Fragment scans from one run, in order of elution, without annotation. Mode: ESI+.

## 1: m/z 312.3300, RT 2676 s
95.111 <0.10>
118.150 <0.12>
135.142 <0.12>
192.176 <0.11>
222.179 <0.13>
227.177 <0.10>
234.203 <0.18>
238.282 <0.20>
294.313 <1.00>
295.128 <0.38>

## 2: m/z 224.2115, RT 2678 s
110.132 <0.32>
113.119 <0.10>
124.075 <0.93>
125.088 <0.09>
138.110 <0.73>
152.108 <1.00>
164.037 <0.16>
167.146 <0.40>
181.200 <0.11>
207.210 <0.20>

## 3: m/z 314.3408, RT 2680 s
296.360 <1.00>
297.343 <0.04>

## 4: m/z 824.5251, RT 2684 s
184.137 <0.59>
463.348 <0.36>
726.569 <0.21>
737.717 <0.40>
739.706 <0.44>
765.797 <1.00>
766.768 <0.35>
781.684 <0.55>
806.569 <0.64>
807.618 <0.46>

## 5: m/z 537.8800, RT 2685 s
149.045 <0.18>
281.050 <0.14>
299.061 <0.26>
300.061 <0.19>
301.058 <0.15>
304.903 <0.13>
322.914 <0.26>
417.033 <0.14>
419.851 <0.47>
478.865 <1.00>

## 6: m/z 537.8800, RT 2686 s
281.055 <0.12>
282.072 <0.08>
283.018 <0.12>
477.486 <0.08>
479.006 <0.04>
504.134 <0.18>
505.133 <0.38>
520.065 <0.57>
521.155 <1.00>
521.992 <0.04>

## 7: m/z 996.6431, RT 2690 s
792.728 <0.13>
834.660 <0.32>
851.644 <0.23>
877.585 <0.24>
901.411 <0.16>
909.777 <0.11>
911.552 <0.55>
938.780 <0.20>
978.845 <1.00>
979.929 <0.19>

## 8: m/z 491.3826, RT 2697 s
329.282 <0.08>
373.082 <0.11>
417.480 <0.11>
431.357 <0.37>
431.999 <0.31>
433.322 <0.21>
455.463 <0.12>
463.457 <0.08>
473.439 <1.00>
474.420 <0.22>

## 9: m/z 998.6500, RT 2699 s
369.152 <0.10>
656.561 <0.24>
686.712 <0.13>
852.465 <0.17>
861.725 <0.12>
878.637 <0.17>
913.449 <0.24>
935.229 <0.19>
938.655 <0.10>
980.809 <1.00>

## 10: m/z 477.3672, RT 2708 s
266.295 <0.06>
309.296 <0.08>
349.352 <0.05>
405.490 <0.06>
417.319 <0.07>
419.174 <0.12>
421.368 <0.07>
441.705 <0.06>
459.413 <1.00>
460.324 <0.32>

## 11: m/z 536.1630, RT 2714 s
149.044 <0.47>
167.055 <0.19>
221.084 <0.11>
223.063 <0.10>
281.050 <0.57>
299.061 <1.00>
341.016 <0.07>
344.975 <0.20>
359.027 <0.15>
415.035 <0.44>

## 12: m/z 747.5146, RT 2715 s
106.902 <0.02>
184.073 <1.00>
185.076 <0.13>
463.214 <0.05>
465.231 <0.02>
564.469 <0.05>

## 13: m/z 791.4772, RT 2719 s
435.236 <0.90>
436.252 <0.16>
453.315 <0.13>
463.257 <1.00>
464.271 <0.24>
481.317 <0.17>
605.625 <0.12>
606.627 <0.69>
718.658 <0.09>
773.562 <0.17>

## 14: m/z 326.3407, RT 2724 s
183.218 <0.16>
202.208 <0.19>
224.218 <0.06>
250.953 <0.08>
269.280 <0.06>
281.204 <0.08>
282.242 <0.11>
284.238 <0.52>
308.359 <1.00>
309.276 <0.14>

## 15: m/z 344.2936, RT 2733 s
243.176 <0.06>
244.083 <0.05>
254.273 <0.35>
284.188 <0.17>
286.068 <0.06>
301.172 <0.10>
326.188 <0.47>
327.212 <1.00>
329.282 <0.05>
334.913 <0.06>

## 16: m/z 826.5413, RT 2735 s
184.104 <0.51>
641.781 <0.46>
739.691 <0.63>
741.471 <1.00>
752.639 <0.27>
766.833 <0.30>
767.756 <0.49>
768.629 <0.37>
790.540 <0.27>
808.741 <0.75>

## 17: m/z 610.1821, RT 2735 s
149.044 <0.18>
221.084 <0.28>
239.095 <0.18>
281.050 <0.12>
285.009 <0.41>
299.061 <0.23>
355.069 <1.00>
400.984 <0.11>
415.035 <0.11>
418.994 <0.11>

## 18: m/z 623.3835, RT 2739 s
399.134 <0.13>
455.197 <0.77>
511.260 <1.00>
567.322 <0.17>

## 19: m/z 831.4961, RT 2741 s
282.996 <1.00>
549.555 <0.37>
571.523 <0.31>
589.644 <0.06>
813.672 <0.03>

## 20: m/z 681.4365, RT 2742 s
363.191 <0.35>
424.442 <0.34>
569.608 <0.59>
583.656 <0.33>
621.352 <0.60>
623.553 <0.39>
625.518 <0.51>
662.655 <0.29>
663.533 <1.00>
664.468 <0.32>

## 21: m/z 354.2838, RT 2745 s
103.065 <1.00>
175.072 <0.67>
336.405 <0.10>
337.260 <0.35>

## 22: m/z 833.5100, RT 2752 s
282.964 <1.00>
283.947 <0.36>
284.989 <0.19>
355.046 <0.13>
551.585 <0.28>
571.594 <0.13>
572.546 <0.09>
573.611 <0.24>
746.700 <0.10>
815.578 <0.16>

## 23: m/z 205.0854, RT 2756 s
104.137 <0.21>
109.139 <0.15>
129.088 <0.06>
135.066 <0.10>
148.988 <1.00>
159.082 <0.11>
161.055 <0.10>
163.022 <0.48>
187.211 <0.70>
188.094 <0.88>

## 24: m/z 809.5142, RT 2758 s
475.213 <0.07>
481.281 <0.09>
483.389 <0.09>
626.727 <0.09>
724.593 <1.00>
735.587 <0.07>
749.640 <0.09>
750.595 <0.61>
751.582 <0.08>
791.649 <0.16>

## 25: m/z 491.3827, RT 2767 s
386.295 <0.05>
403.215 <0.07>
417.419 <0.10>
431.339 <0.24>
433.472 <0.14>
445.353 <0.07>
455.470 <0.05>
473.516 <1.00>
474.513 <0.12>
482.872 <0.08>

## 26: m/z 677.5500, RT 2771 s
125.000 <0.02>
184.073 <1.00>
185.077 <0.27>
186.077 <0.12>

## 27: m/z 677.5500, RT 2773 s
184.058 <1.00>
185.062 <0.30>
186.094 <0.11>
658.714 <0.04>
659.684 <0.13>

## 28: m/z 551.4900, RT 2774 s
135.074 <0.23>
220.174 <0.17>
237.230 <0.88>
238.211 <1.00>
239.221 <0.79>
240.223 <0.62>
294.248 <0.18>
476.529 <0.24>
491.586 <0.15>
533.525 <0.37>

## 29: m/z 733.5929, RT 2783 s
184.078 <1.00>
495.408 <0.26>
548.628 <0.32>
592.679 <0.58>
657.673 <0.17>
675.660 <0.40>
697.667 <0.34>
698.575 <0.19>
715.730 <0.43>
716.728 <0.17>

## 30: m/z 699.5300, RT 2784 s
146.981 <0.11>
514.458 <0.13>
515.461 <0.28>
516.464 <0.72>
639.453 <0.24>
640.456 <1.00>
699.530 <0.24>

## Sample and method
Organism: Homo sapiens
Acquired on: LTQ Orbitrap Velos
Method: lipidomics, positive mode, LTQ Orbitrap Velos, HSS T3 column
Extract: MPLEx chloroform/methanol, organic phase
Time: 48 h
Material: primary human airway epithelial cells
Treatment: mock infection
Data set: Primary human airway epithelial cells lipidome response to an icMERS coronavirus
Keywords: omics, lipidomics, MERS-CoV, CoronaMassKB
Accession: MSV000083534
